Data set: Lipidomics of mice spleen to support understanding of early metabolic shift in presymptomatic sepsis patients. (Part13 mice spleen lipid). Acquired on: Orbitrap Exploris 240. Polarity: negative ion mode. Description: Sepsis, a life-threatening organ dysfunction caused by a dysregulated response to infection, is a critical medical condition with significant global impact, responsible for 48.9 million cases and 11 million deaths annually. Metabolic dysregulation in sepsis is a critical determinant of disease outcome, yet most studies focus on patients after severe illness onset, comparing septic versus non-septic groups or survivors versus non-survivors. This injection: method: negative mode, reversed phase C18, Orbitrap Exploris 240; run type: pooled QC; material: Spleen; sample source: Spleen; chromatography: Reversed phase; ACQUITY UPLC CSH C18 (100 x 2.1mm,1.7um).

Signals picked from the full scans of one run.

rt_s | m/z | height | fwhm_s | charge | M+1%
568 | 804.654 | 1.2e5 | 12 | - | -
568 | 930.521 | 1.1e5 | 15 | - | -
568 | 1200.467 | 9.6e4 | 14 | 1 | 55
569 | 728.523 | 1.3e5 | 10 | 1 | 39
569 | 956.523 | 1.2e5 | 15 | 1 | 60
569 | 1004.526 | 1.2e5 | 12 | - | -
569 | 1071.512 | 1.1e5 | 16 | 1 | 40
569 | 919.557 | 9.7e4 | 14 | - | -
570 | 864.532 | 1.0e5 | 14 | - | -
570 | 1030.117 | 9.7e4 | 8 | 1 | 82
570 | 1007.124 | 2.4e5 | 11 | - | -
570 | 975.103 | 1.7e5 | 9 | 1 | 66
571 | 728.108 | 4.1e5 | 10 | 1 | 70
571 | 990.165 | 3.1e5 | 8 | 1 | 83
572 | 972.105 | 6.7e5 | 9 | 1 | 65
572 | 727.107 | 5.5e5 | 11 | - | -
572 | 1022.200 | 4.0e5 | 11 | 1 | 87
572 | 921.150 | 1.8e5 | 12 | - | -
572 | 962.079 | 1.4e5 | 9 | 1 | 66
572 | 933.215 | 1.3e5 | 9 | 1 | 74
572 | 889.196 | 9.6e4 | 10 | - | -
572 | 863.162 | 9.4e4 | 10 | 1 | 57
572 | 891.193 | 8.9e4 | 9 | - | -
572 | 907.207 | 5.1e5 | 11 | 1 | 78
572 | 970.201 | 2.0e5 | 9 | 1 | 71
572 | 827.628 | 1.7e5 | 12 | 1 | 52
573 | 970.108 | 5.1e5 | 9 | 1 | 80
573 | 1006.124 | 2.7e5 | 12 | - | -
573 | 1008.122 | 2.2e5 | 12 | 1 | 55
573 | 998.092 | 1.4e5 | 11 | 1 | 71
573 | 960.078 | 1.0e5 | 8 | 1 | 75
574 | 1021.199 | 4.4e5 | 10 | - | -
574 | 945.182 | 3.3e5 | 11 | 1 | 66
574 | 943.183 | 2.9e5 | 9 | 1 | 89
574 | 760.528 | 2.4e5 | 10 | 1 | 49
574 | 977.170 | 1.4e5 | 10 | 1 | 80
574 | 997.095 | 1.3e5 | 10 | - | -
574 | 875.144 | 1.1e5 | 13 | - | -
574 | 876.145 | 1.1e5 | 14 | 1 | 84
574 | 221.889 | 1.1e5 | 29 | - | -
574 | 922.150 | 1.5e5 | 13 | 1 | 93
575 | 996.095 | 1.2e5 | 11 | - | -
575 | 818.530 | 1.0e5 | 11 | - | -
577 | 774.544 | 6.1e5 | 12 | 1 | 51
578 | 494.106 | 2.0e5 | 56 | - | -
578 | 940.487 | 9.2e4 | 23 | - | -
580 | 697.346 | 2.3e5 | 7 | 1 | 36
580 | 834.527 | 1.5e5 | 9 | 1 | 57
580 | 872.498 | 1.5e5 | 10 | 1 | 50
580 | 701.341 | 9.3e4 | 7 | - | -
580 | 681.427 | 3.5e5 | 8 | 1 | 49
580 | 595.487 | 1.8e5 | 8 | 1 | 48
580 | 536.504 | 1.4e5 | 8 | 1 | 42
580 | 696.486 | 1.1e5 | 7 | 1 | 69
582 | 652.473 | 3.9e5 | 8 | 1 | 45
582 | 810.526 | 1.8e5 | 12 | 1 | 50
582 | 1027.159 | 1.5e5 | 10 | - | -
582 | 608.507 | 1.3e5 | 7 | 1 | 39
582 | 896.499 | 9.6e4 | 9 | - | -
583 | 776.556 | 2.2e5 | 13 | - | -
583 | 1114.506 | 1.4e5 | 10 | 1 | 50
583 | 906.556 | 1.7e5 | 12 | 1 | 53
583 | 494.245 | 1.6e5 | 72 | 1 | 23
583 | 814.597 | 1.2e5 | 12 | - | -
583 | 904.516 | 1.2e5 | 13 | - | -
583 | 974.521 | 1.1e5 | 12 | 1 | 65
583 | 1050.455 | 1.0e5 | 12 | - | -
583 | 874.500 | 9.7e4 | 9 | - | -
584 | 1052.535 | 3.3e5 | 11 | 1 | 56
584 | 1085.128 | 3.0e5 | 10 | 1 | 99
584 | 988.484 | 2.6e5 | 10 | 1 | 49
584 | 845.566 | 2.4e5 | 10 | 1 | 68
584 | 491.359 | 1.6e5 | 14 | - | -
584 | 1014.089 | 1.4e5 | 7 | 1 | 82
584 | 912.549 | 1.4e5 | 13 | 1 | 57
584 | 1013.088 | 1.4e5 | 8 | - | -
584 | 968.571 | 1.2e5 | 12 | 1 | 55
584 | 1059.565 | 9.4e4 | 12 | 1 | 66
585 | 984.548 | 5.8e5 | 12 | 1 | 58
585 | 990.565 | 2.4e5 | 13 | 1 | 61
585 | 926.513 | 2.1e5 | 10 | 1 | 49
585 | 461.116 | 1.3e5 | 10 | - | -
585 | 1120.522 | 1.3e5 | 13 | 1 | 63
585 | 858.526 | 6.6e5 | 11 | 1 | 54
585 | 777.561 | 1.2e5 | 12 | - | -
585 | 858.604 | 9.4e4 | 10 | - | -
586 | 920.496 | 4.3e5 | 10 | 1 | 54
586 | 871.580 | 1.5e5 | 12 | 1 | 63
586 | 848.498 | 1.3e5 | 12 | 1 | 61
586 | 593.122 | 1.3e5 | 7 | - | -
586 | 1028.535 | 1.0e5 | 12 | - | -
586 | 1056.471 | 1.0e5 | 12 | - | -
586 | 888.505 | 9.3e4 | 9 | 1 | 55
586 | 1006.538 | 8.9e4 | 9 | - | -
587 | 844.562 | 3.4e5 | 13 | - | -
587 | 938.552 | 1.4e5 | 12 | 1 | 72
587 | 346.018 | 2.3e5 | 72 | - | -
588 | 898.577 | 3.1e5 | 15 | - | -
588 | 228.960 | 1.3e5 | 135 | - | -
588 | 1045.517 | 1.1e5 | 12 | - | -
588 | 895.154 | 1.1e5 | 24 | 1 | 53
589 | 820.562 | 1.2e5 | 16 | - | -
589 | 966.564 | 1.1e5 | 13 | 1 | 53
589 | 996.075 | 1.6e5 | 7 | - | -
589 | 961.551 | 9.6e4 | 14 | - | -
589 | 700.528 | 8.9e4 | 11 | - | -
590 | 998.075 | 1.1e5 | 10 | 1 | 58
590 | 992.074 | 1.1e5 | 9 | 1 | 98
590 | 979.152 | 9.3e4 | 8 | - | -
591 | 816.555 | 1.9e5 | 9 | 1 | 51
591 | 899.581 | 1.6e5 | 15 | - | -
591 | 1037.119 | 1.4e5 | 9 | 1 | 101
591 | 963.119 | 2.2e5 | 9 | 1 | 89
591 | 960.548 | 1.7e5 | 16 | - | -
591 | 1025.160 | 1.4e5 | 11 | - | -
591 | 1058.041 | 1.4e5 | 9 | 1 | 58
591 | 1056.043 | 1.3e5 | 9 | 1 | 89
591 | 997.076 | 1.0e5 | 11 | - | -
592 | 1048.011 | 1.8e5 | 9 | 1 | 72
592 | 977.152 | 1.5e5 | 8 | 1 | 69
592 | 986.043 | 1.2e5 | 8 | 1 | 65
592 | 948.593 | 1.1e5 | 9 | 1 | 47
593 | 982.044 | 1.4e5 | 9 | 1 | 73
593 | 690.508 | 3.7e5 | 11 | 1 | 43
594 | 1046.013 | 1.4e5 | 9 | 1 | 76
594 | 1071.166 | 1.3e5 | 9 | 1 | 95
596 | 736.528 | 2.7e5 | 11 | 1 | 44
596 | 257.819 | 2.2e5 | 37 | - | -
597 | 793.554 | 3.5e5 | 23 | - | -
597 | 299.866 | 9.6e4 | 35 | - | -
601 | 205.840 | 5.3e5 | 38 | - | -
601 | 209.834 | 1.6e5 | 38 | - | -
601 | 219.892 | 1.4e5 | 37 | - | -
601 | 221.889 | 1.3e5 | 37 | - | -
602 | 215.868 | 4.3e5 | 43 | - | -
602 | 229.920 | 2.5e5 | 74 | - | -
602 | 303.939 | 1.5e5 | 34 | - | -
603 | 1022.183 | 9.9e4 | 11 | - | -
603 | 748.528 | 6.2e5 | 12 | 1 | 51
603 | 814.558 | 9.8e4 | 12 | 1 | 49
603 | 1019.181 | 9.6e4 | 10 | - | -
604 | 221.842 | 5.4e5 | 73 | - | -
604 | 1020.182 | 1.1e5 | 10 | - | -
605 | 1021.183 | 1.3e5 | 11 | - | -
605 | 984.205 | 8.8e4 | 11 | 1 | 91
605 | 261.892 | 2.7e5 | 39 | - | -
606 | 766.538 | 2.1e5 | 11 | 1 | 55
606 | 725.532 | 1.4e5 | 11 | 1 | 70
606 | 743.139 | 1.0e5 | 13 | - | -
607 | 231.918 | 1.6e5 | 73 | - | -
607 | 595.100 | 9.6e4 | 9 | 1 | 54
607 | 838.599 | 1.0e5 | 12 | - | -
608 | 893.155 | 5.7e5 | 11 | - | -
608 | 772.594 | 2.0e5 | 10 | 1 | 48
608 | 555.384 | 1.6e5 | 9 | 1 | 43
608 | 608.526 | 1.5e5 | 8 | 1 | 47
608 | 203.087 | 1.1e5 | 11 | - | -
609 | 960.548 | 4.2e5 | 12 | - | -
609 | 895.154 | 4.0e5 | 11 | 1 | 57
609 | 724.528 | 3.3e5 | 11 | - | -
609 | 820.562 | 2.7e5 | 11 | - | -
609 | 1080.190 | 1.7e5 | 9 | - | -
609 | 882.553 | 1.3e5 | 13 | 1 | 54
609 | 1028.192 | 1.2e5 | 5 | 3 | 199
609 | 805.103 | 1.1e5 | 11 | 1 | 48
609 | 792.575 | 1.0e5 | 8 | 1 | 58
609 | 879.143 | 8.8e4 | 8 | - | -
609 | 966.564 | 2.2e5 | 13 | 1 | 51
609 | 1007.165 | 2.1e5 | 10 | - | -
609 | 1072.094 | 1.2e5 | 10 | 1 | 101
609 | 1100.088 | 1.1e5 | 9 | 1 | 96
609 | 1029.194 | 1.0e5 | 5 | 3 | 140
610 | 875.144 | 4.0e5 | 9 | 1 | 84
610 | 847.581 | 1.2e5 | 11 | 1 | 56
610 | 1030.189 | 1.1e5 | 7 | 1 | 55
610 | 914.552 | 1.0e5 | 11 | 1 | 83
610 | 1037.117 | 8.9e4 | 10 | 1 | 97
611 | 894.156 | 4.6e5 | 11 | - | -
611 | 341.049 | 3.0e5 | 73 | - | -
611 | 1079.187 | 1.9e5 | 10 | - | -
611 | 263.889 | 1.8e5 | 39 | - | -
611 | 803.105 | 1.8e5 | 9 | 1 | 78
611 | 784.510 | 1.5e5 | 16 | 1 | 50
611 | 1081.188 | 1.5e5 | 9 | 1 | 69
611 | 821.565 | 1.5e5 | 11 | 1 | 75
611 | 888.550 | 1.2e5 | 11 | - | -
611 | 1090.506 | 9.7e4 | 13 | 1 | 52
611 | 961.552 | 2.1e5 | 11 | 1 | 34
611 | 1008.165 | 1.8e5 | 10 | 1 | 87
611 | 1102.087 | 1.3e5 | 9 | 1 | 67
611 | 1003.170 | 1.0e5 | 8 | 1 | 75
611 | 846.481 | 1.0e5 | 17 | - | -
611 | 1158.494 | 9.6e4 | 12 | 1 | 49
611 | 1001.172 | 9.4e4 | 8 | 1 | 100
612 | 313.968 | 1.1e5 | 40 | - | -
612 | 1096.525 | 1.1e5 | 12 | - | -
613 | 857.609 | 3.1e5 | 19 | - | -
613 | 223.840 | 1.1e5 | 61 | - | -
615 | 856.606 | 6.1e5 | 17 | - | -
615 | 201.802 | 9.0e4 | 40 | - | -
